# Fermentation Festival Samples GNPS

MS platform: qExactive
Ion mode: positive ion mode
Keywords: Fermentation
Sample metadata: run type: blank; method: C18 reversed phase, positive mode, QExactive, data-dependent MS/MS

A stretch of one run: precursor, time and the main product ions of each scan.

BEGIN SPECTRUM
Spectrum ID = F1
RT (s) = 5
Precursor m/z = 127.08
Peak m/z,I
109.1014,9999
109.0651,2712
END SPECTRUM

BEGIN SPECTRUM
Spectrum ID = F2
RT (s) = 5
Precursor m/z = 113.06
Peak m/z,I
113.0598,9999
100.9357,276
END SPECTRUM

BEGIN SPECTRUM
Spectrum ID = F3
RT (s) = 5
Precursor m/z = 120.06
Peak m/z,I
105.0701,9999
END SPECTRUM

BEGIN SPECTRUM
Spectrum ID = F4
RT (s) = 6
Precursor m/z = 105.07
Peak m/z,I
105.0701,9999
103.0545,1632
END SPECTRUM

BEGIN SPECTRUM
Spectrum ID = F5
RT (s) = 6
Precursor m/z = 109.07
Peak m/z,I
107.0859,9999
107.0494,3921
END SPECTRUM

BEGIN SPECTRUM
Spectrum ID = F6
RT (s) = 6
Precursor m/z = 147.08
Peak m/z,I
147.0802,9999
119.0855,6142
105.0701,5849
129.0701,2368
117.0704,599
103.0543,384
END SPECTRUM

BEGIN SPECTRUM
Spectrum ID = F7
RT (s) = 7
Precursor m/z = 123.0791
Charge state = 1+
Peak m/z,I
123.0800,9999
105.0338,5146
108.0574,1695
105.0448,715
121.1417,399
END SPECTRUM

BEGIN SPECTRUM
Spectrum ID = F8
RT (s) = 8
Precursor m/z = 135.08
Peak m/z,I
107.0857,9999
135.0803,1731
119.0856,1529
105.0701,976
107.0494,823
109.0647,429
END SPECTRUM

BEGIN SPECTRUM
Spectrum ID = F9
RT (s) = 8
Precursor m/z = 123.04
Peak m/z,I
105.0338,9999
108.0572,3615
105.0449,1265
END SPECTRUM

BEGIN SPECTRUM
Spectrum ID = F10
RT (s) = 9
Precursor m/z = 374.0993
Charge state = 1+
Peak m/z,I
288.0068,9999
287.0070,6074
286.0093,4047
358.0677,2041
271.9761,1426
285.0073,861
302.0596,567
306.0194,566
301.0578,492
270.9755,473
300.0606,439
305.0189,349
END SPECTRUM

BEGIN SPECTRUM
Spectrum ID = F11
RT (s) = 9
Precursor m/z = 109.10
Peak m/z,I
109.1014,9999
107.0495,547
107.0857,188
END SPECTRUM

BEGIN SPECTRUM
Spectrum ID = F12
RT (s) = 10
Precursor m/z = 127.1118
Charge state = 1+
Peak m/z,I
109.1013,9999
127.1118,2988
109.0650,2722
END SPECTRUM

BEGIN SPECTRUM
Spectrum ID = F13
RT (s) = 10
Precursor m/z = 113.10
Peak m/z,I
113.0600,9999
113.0963,5595
113.0233,1307
END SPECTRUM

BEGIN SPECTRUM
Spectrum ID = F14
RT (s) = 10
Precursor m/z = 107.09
Peak m/z,I
105.0702,9999
105.0451,4973
END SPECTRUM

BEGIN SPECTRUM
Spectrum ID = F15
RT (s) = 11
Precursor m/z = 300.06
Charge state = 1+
Peak m/z,I
300.0614,9999
286.0273,1028
282.0508,670
284.0278,257
268.0002,230
269.9945,197
END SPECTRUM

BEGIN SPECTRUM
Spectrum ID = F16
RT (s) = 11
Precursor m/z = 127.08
Peak m/z,I
109.1014,9999
109.0651,2522
END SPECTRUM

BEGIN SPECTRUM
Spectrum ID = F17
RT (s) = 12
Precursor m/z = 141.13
Peak m/z,I
123.1170,9999
141.1267,4365
123.0805,3381
113.0959,687
123.0446,682
END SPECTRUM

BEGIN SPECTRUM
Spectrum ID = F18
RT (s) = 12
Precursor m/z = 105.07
Peak m/z,I
105.0701,9999
103.0545,1846
END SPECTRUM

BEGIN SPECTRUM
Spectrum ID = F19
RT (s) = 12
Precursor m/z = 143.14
Peak m/z,I
125.0959,9999
128.0623,7430
107.0859,3603
125.0601,1037
END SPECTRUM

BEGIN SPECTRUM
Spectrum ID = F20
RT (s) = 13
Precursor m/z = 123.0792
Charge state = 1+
Peak m/z,I
123.0799,9999
105.0339,4326
108.0571,1105
END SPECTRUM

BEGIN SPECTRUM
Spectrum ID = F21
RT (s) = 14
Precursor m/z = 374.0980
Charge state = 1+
Peak m/z,I
288.0068,9999
287.0068,5981
286.0081,4895
358.0670,2820
302.0604,1544
271.9743,760
306.0186,746
301.0599,623
285.0087,579
304.0235,467
300.0614,425
351.2466,424
200.1761,412
252.9334,399
270.9747,365
126.9927,362
112.8808,322
END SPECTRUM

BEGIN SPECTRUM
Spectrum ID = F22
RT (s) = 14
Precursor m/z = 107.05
Peak m/z,I
107.0494,9999
105.0701,5067
105.0450,1838
END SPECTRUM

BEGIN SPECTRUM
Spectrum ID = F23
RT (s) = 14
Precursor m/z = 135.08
Peak m/z,I
107.0857,9999
135.0803,1638
119.0856,1349
105.0701,969
107.0494,847
109.0649,491
END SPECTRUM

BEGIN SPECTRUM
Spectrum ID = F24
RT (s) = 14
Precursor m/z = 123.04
Peak m/z,I
105.0337,9999
108.0573,2553
105.0450,1995
105.0704,1065
END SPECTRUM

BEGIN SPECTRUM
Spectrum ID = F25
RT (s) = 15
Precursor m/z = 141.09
Peak m/z,I
123.1167,9999
141.0907,4065
123.0803,3813
123.0440,598
END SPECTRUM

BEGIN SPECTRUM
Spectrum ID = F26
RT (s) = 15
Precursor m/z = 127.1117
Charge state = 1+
Peak m/z,I
109.1015,9999
109.0651,2768
127.1117,2624
END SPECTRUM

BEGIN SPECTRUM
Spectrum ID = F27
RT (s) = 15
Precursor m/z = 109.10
Peak m/z,I
109.1014,9999
107.0492,669
107.0858,270
END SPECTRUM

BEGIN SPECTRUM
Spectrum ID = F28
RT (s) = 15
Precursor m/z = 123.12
Peak m/z,I
123.1169,9999
105.0340,2993
108.0571,993
105.0450,615
END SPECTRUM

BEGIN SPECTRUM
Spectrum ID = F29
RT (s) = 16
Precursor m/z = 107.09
Peak m/z,I
105.0701,9999
105.0450,4059
END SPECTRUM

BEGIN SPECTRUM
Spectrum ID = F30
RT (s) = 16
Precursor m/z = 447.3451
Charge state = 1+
Peak m/z,I
361.0260,9999
167.0557,3535
359.0276,2617
344.9963,1171
169.0526,999
360.0284,904
149.0445,737
124.9898,581
237.9290,543
280.9525,536
141.9280,523
168.0549,512
117.9591,479
100.1293,470
110.0114,465
END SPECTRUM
